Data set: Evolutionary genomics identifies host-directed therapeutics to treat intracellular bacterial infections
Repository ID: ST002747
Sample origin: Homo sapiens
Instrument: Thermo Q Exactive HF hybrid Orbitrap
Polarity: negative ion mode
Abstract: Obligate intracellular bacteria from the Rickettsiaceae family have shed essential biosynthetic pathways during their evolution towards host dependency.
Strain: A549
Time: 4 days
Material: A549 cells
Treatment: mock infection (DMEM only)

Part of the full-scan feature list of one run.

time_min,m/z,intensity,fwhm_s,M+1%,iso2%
7.82,852.6960,3.8e5,5,-,-
7.82,878.6867,2.5e5,7,-,-
7.82,863.7060,2.3e5,7,-,-
7.82,868.4463,2.1e5,4,43,-
7.82,1023.7008,1.9e5,13,67,-
7.82,784.6203,7.9e5,17,51,-
7.82,738.6265,3.3e5,5,55,-
7.82,874.1869,2.0e5,4,-,-
7.83,898.6985,7.6e5,6,-,-
7.83,736.6110,4.0e5,4,-,-
7.83,956.7945,2.2e5,4,-,-
7.83,787.4357,2.2e5,4,-,-
7.84,913.7203,9.8e5,6,-,-
7.84,804.4506,8.1e5,5,45,-
7.84,808.4267,1.8e5,3,-,-
7.85,746.6428,1.8e6,5,46,-
7.85,698.5872,1.6e6,4,-,-
7.85,776.6038,1.2e6,4,61,-
7.85,790.4354,9.1e5,5,43,-
7.85,700.5857,6.7e5,4,49,-
7.85,853.6988,2.9e5,5,-,-
7.85,639.5570,1.9e5,7,-,-
7.85,493.3595,2.5e5,20,40,-
7.85,465.3259,2.2e5,17,-,-
7.85,823.5967,1.9e5,3,-,-
7.85,919.7010,1.8e5,7,-,-
7.86,954.7211,1.2e6,15,-,-
7.86,1111.9553,2.9e5,4,-,-
7.86,807.4245,2.3e5,4,-,-
7.87,869.6858,1.7e6,5,52,19
7.87,900.6778,1.2e6,4,49,-
7.87,927.6845,4.8e5,11,-,-
7.87,950.7073,4.2e5,4,58,-
7.87,964.7041,3.1e5,4,-,-
7.87,937.7059,2.8e5,3,-,-
7.87,771.6465,2.6e5,12,51,-
7.87,1110.9506,2.4e5,5,-,-
7.87,557.4944,2.3e5,4,-,-
7.87,931.7161,2.2e5,9,-,-
7.88,850.6336,7.7e5,6,51,-
7.88,966.6933,5.1e5,4,61,-
7.88,221.6829,3.7e5,5,22,-
7.88,938.6981,3.1e5,7,76,-
7.88,908.6825,2.4e5,5,-,-
7.88,221.9335,2.3e5,6,-,-
7.88,222.4263,2.0e5,4,-,-
7.88,944.7074,1.8e5,7,66,-
7.88,434.3385,1.8e5,13,-,-
7.88,301.7926,5.8e5,5,-,-
7.88,221.6758,4.6e5,5,22,-
7.88,742.6581,4.2e5,5,57,-
7.88,416.3101,2.9e5,189,-,-
7.88,1120.8629,2.9e5,5,87,-
7.88,222.4195,2.7e5,4,-,-
7.88,221.9267,2.7e5,5,-,-
7.88,662.4402,2.6e5,3,-,-
7.88,960.7355,2.5e5,5,-,-
7.88,728.6439,2.2e5,4,42,-
7.88,1082.9195,2.2e5,5,82,-
7.88,1138.8568,2.1e5,3,81,-
7.88,764.5803,1.9e5,3,-,-
7.88,885.6680,1.9e5,4,-,-
7.88,958.7253,1.8e5,9,89,-
7.89,954.6864,1.7e6,4,60,21
7.89,986.6623,1.5e6,4,80,28
7.89,971.6730,4.9e5,4,53,19
7.89,825.6228,4.0e5,6,-,-
7.89,918.6919,3.1e5,4,-,-
7.89,683.5688,2.6e5,6,51,-
7.89,766.6693,1.8e5,6,-,-
7.90,655.5530,3.6e5,5,50,-
7.90,477.4679,2.6e5,5,-,-
7.90,641.5362,2.0e5,7,62,-
7.90,383.1751,1.9e5,8,-,-
7.90,1011.7079,1.9e5,8,-,-
7.90,745.6330,1.2e6,5,-,-
7.90,808.6243,6.2e5,16,64,-
7.90,984.6793,4.1e5,4,-,-
7.90,1050.7075,3.0e5,5,74,-
7.91,823.6193,5.4e5,5,-,-
7.91,1036.6908,2.7e5,4,65,-
7.92,824.6205,8.2e5,7,-,-
7.92,708.5288,5.0e5,4,-,-
7.92,778.6124,4.1e5,8,55,-
7.92,901.7316,2.4e5,5,-,-
7.92,997.6936,2.3e5,10,-,-
7.92,1208.8253,2.3e5,6,-,-
7.92,223.0281,2.3e5,7,-,-
7.92,445.2604,2.0e5,10,-,-
7.93,721.6133,9.2e5,5,-,-
7.93,1010.7045,2.8e5,9,-,-
7.93,472.2403,2.5e5,7,-,-
7.93,598.5174,2.4e5,11,49,-
7.93,872.6389,2.1e5,7,-,-
7.93,981.7313,1.8e5,4,-,-
7.93,667.5536,1.3e6,7,40,12
7.93,780.5680,5.7e5,9,57,-
7.93,697.6112,5.6e5,4,37,-
7.93,671.5968,3.0e5,4,56,-
7.93,702.5680,2.3e5,5,48,-
